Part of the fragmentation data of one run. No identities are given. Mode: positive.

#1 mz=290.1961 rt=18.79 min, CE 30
151.9517 : 385
169.0865 : 1000
187.9765 : 464
212.8018 : 355
227.1297 : 357
285.8964 : 464

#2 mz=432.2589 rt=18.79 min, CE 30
88.1118 : 1000
159.0655 : 294
297.7659 : 142
301.0323 : 135

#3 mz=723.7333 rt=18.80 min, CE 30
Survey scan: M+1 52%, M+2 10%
88.1123 : 1000
118.1236 : 533
196.1572 : 443
498.5448 : 497

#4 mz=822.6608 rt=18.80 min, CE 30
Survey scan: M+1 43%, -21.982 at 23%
184.0731 : 1000
326.3021 : 730

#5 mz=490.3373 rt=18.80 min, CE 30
59.0603 : 306
88.1119 : 1000
89.9775 : 130
176.9466 : 157

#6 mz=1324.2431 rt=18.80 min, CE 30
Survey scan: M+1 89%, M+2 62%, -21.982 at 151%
231.9637 : 675
300.0758 : 674
489.9511 : 842
688.6307 : 1000
813.7137 : 778
1305.3198 : 868
1316.3666 : 802

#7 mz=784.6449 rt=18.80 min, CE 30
95.0856 : 480
112.1425 : 516
123.1167 : 619
184.0737 : 1000
510.9447 : 522
571.1165 : 583

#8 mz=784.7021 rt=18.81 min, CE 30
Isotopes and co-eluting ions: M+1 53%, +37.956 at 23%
88.1116 : 615
95.0853 : 624
121.1010 : 475
184.0729 : 1000
208.8042 : 505
285.9410 : 469
425.6566 : 490
519.4432 : 657

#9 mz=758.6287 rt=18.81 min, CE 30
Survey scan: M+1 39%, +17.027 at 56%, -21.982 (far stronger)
96.9728 : 461
113.0599 : 987
184.0732 : 1000
282.3050 : 491
437.3636 : 500
743.1732 : 576

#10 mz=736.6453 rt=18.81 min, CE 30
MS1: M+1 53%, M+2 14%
102.1278 : 1000
126.0088 : 456

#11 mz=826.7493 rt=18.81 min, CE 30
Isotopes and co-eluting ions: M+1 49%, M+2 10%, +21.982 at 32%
88.1118 : 1000
163.0548 : 181
184.0731 : 416
355.3849 : 185
386.0391 : 213
392.4518 : 168
393.9497 : 169
585.0789 : 194
622.0380 : 207
635.6115 : 234

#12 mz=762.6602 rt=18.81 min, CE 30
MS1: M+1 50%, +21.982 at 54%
511.9548 : 1000

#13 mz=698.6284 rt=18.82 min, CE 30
81.0696 : 17
83.0856 : 30
86.0601 : 18
90.0549 : 27
95.0855 : 22
97.1011 : 21
109.1007 : 20
111.1167 : 23
121.1012 : 21
123.1169 : 19
135.1170 : 17
152.0911 : 10
238.2524 : 55
250.2526 : 225
251.2361 : 89
256.2626 : 13
266.2839 : 27
268.2634 : 543
269.2668 : 21
278.2841 : 122
279.2680 : 41
282.2788 : 23
286.2742 : 245
296.2947 : 305
304.2856 : 27
314.3047 : 107
332.3167 : 19
367.9319 : 10
384.3862 : 15
412.4115 : 41
632.6373 : 13
644.6345 : 54
662.6432 : 282
663.6489 : 21
680.6548 : 1000
681.6548 : 75

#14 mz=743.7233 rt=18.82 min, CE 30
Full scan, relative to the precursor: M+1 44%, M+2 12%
165.1614 : 595
181.2755 : 691
224.6469 : 581
505.6587 : 708
680.6570 : 1000

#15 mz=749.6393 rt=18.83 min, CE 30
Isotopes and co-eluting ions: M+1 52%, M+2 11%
88.1120 : 1000
483.4820 : 102
607.7661 : 80
649.7806 : 95

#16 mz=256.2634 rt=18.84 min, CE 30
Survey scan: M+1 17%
89.9712 : 133
171.9072 : 124
194.0085 : 184
256.2614 : 1000

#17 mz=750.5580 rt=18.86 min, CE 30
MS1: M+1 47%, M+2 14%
88.1119 : 1000
292.7487 : 24

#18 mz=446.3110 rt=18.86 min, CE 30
88.1121 : 1000
102.1277 : 307
196.2860 : 150

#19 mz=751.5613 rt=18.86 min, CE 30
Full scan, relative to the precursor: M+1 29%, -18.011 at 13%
88.1119 : 1000
89.1151 : 118
97.2856 : 50
116.7760 : 46
145.2768 : 49
339.6465 : 55

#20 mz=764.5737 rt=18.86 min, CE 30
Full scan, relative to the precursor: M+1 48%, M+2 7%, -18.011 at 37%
88.1116 : 63
102.1275 : 1000
219.2277 : 52

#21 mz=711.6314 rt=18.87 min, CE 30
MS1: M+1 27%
119.3534 : 896
135.4261 : 816
186.2415 : 855
194.8521 : 797
426.3469 : 1000

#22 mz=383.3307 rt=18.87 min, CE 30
88.1122 : 187
102.1281 : 177
185.2052 : 148
244.7387 : 172
383.3308 : 1000

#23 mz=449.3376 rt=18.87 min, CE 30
59.0603 : 1000
88.1120 : 928
241.0295 : 215
256.7531 : 269

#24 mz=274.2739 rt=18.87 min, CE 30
69.2462 : 197
153.0896 : 198
253.2539 : 180
274.2736 : 1000

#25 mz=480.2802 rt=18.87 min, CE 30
54.0615 : 154
88.1120 : 1000
89.1152 : 188
116.0076 : 164
239.9167 : 170
243.9548 : 153
416.2754 : 153

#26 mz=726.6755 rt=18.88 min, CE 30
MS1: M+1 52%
176.8742 : 352
220.2747 : 327
237.7473 : 399
278.2851 : 505
296.2964 : 636
665.1957 : 403
708.6910 : 1000

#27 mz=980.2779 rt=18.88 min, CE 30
147.0661 : 96
149.0447 : 652
167.0554 : 188
207.0332 : 104
221.0841 : 652
225.0429 : 519
239.0948 : 531
240.0967 : 29
246.9873 : 30
266.9989 : 63
281.0511 : 668
282.0518 : 33
285.0089 : 281
295.1036 : 62
299.0183 : 46
299.0616 : 1000
300.0624 : 58
324.9880 : 53
326.9669 : 76
340.9662 : 33
341.0176 : 545
342.0196 : 46
344.9770 : 169
355.0699 : 881
355.1266 : 40
356.0703 : 74
359.0287 : 825
359.0869 : 34
360.0287 : 92
400.9828 : 118
415.0374 : 365
418.9975 : 44
429.0891 : 323
430.0884 : 57
475.0050 : 57
503.1067 : 35

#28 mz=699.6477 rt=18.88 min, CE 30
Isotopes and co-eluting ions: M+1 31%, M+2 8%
79.0544 : 302
81.0698 : 614
86.9388 : 291
95.0856 : 386
97.1012 : 424
109.1009 : 493
118.9884 : 265
121.1020 : 353
123.1170 : 367
247.1686 : 309
268.2625 : 462
303.2313 : 401
563.0500 : 366
663.6577 : 639
681.6585 : 1000

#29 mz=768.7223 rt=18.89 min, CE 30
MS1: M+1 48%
88.1119 : 1000
259.3118 : 73

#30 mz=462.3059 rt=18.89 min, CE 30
57.0697 : 657
59.0604 : 357
69.0700 : 398
71.0856 : 785
83.0854 : 896
86.0283 : 380
88.1118 : 1000
97.0647 : 431
97.1012 : 939
102.1275 : 825
111.1168 : 946
223.7694 : 309

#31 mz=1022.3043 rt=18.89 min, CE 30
120.9700 : 774
236.0276 : 875
279.9387 : 874
380.6670 : 809
620.0485 : 1000
831.8541 : 984

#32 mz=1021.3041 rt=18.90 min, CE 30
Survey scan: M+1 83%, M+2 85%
155.0097 : 899
156.9244 : 939
347.1312 : 983
359.7932 : 939
361.8683 : 1000

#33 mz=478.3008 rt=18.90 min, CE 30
88.1119 : 1000
90.8639 : 16
120.8439 : 16
139.8428 : 17

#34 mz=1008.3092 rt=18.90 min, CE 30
238.4543 : 669
252.6032 : 839
266.4211 : 771
398.3606 : 753
600.5097 : 1000
678.8497 : 753

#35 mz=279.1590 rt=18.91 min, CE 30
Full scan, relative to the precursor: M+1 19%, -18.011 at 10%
149.0231 : 1000

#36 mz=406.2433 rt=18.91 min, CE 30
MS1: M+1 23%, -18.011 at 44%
53.0756 : 346
88.1118 : 1000
111.1464 : 346
193.8006 : 309
242.8557 : 370

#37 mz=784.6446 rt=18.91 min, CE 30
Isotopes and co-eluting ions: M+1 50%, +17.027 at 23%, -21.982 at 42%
98.9787 : 771
184.0729 : 1000
589.0219 : 814
662.4966 : 962
747.8227 : 816

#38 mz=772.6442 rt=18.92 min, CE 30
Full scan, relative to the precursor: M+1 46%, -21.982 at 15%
81.0700 : 434
83.0857 : 367
92.1028 : 305
93.0695 : 339
95.0852 : 406
109.1009 : 446
111.0803 : 292
121.1009 : 730
135.1169 : 894
137.0433 : 320
139.1113 : 313
149.1321 : 318
184.0733 : 1000
237.8374 : 290
283.2279 : 553
320.9596 : 289
448.8057 : 286
471.0571 : 293
492.9122 : 292
505.4266 : 858
515.4118 : 901
529.4258 : 533
543.4439 : 556
570.1696 : 310

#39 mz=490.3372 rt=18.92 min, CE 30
59.0604 : 189
88.1118 : 1000
238.2007 : 142
453.8313 : 141

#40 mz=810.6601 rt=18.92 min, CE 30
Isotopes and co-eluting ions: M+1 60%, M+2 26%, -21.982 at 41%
95.0856 : 838
184.0729 : 1000
414.8522 : 795
503.0590 : 838
545.4564 : 976
567.4433 : 942
675.5869 : 803

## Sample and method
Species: Caenorhabditis elegans
Instrument: Thermo Orbitrap ID-X Tribrid
Study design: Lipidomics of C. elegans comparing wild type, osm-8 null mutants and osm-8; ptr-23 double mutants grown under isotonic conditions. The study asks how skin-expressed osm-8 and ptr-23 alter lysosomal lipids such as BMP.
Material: whole worms (day 1 adults)
Medium: NGM plates with OP50, 51 mM NaCl
Genotype: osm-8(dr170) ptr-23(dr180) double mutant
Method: positive mode lipidomics, C18
Time: day 1 adult
Title: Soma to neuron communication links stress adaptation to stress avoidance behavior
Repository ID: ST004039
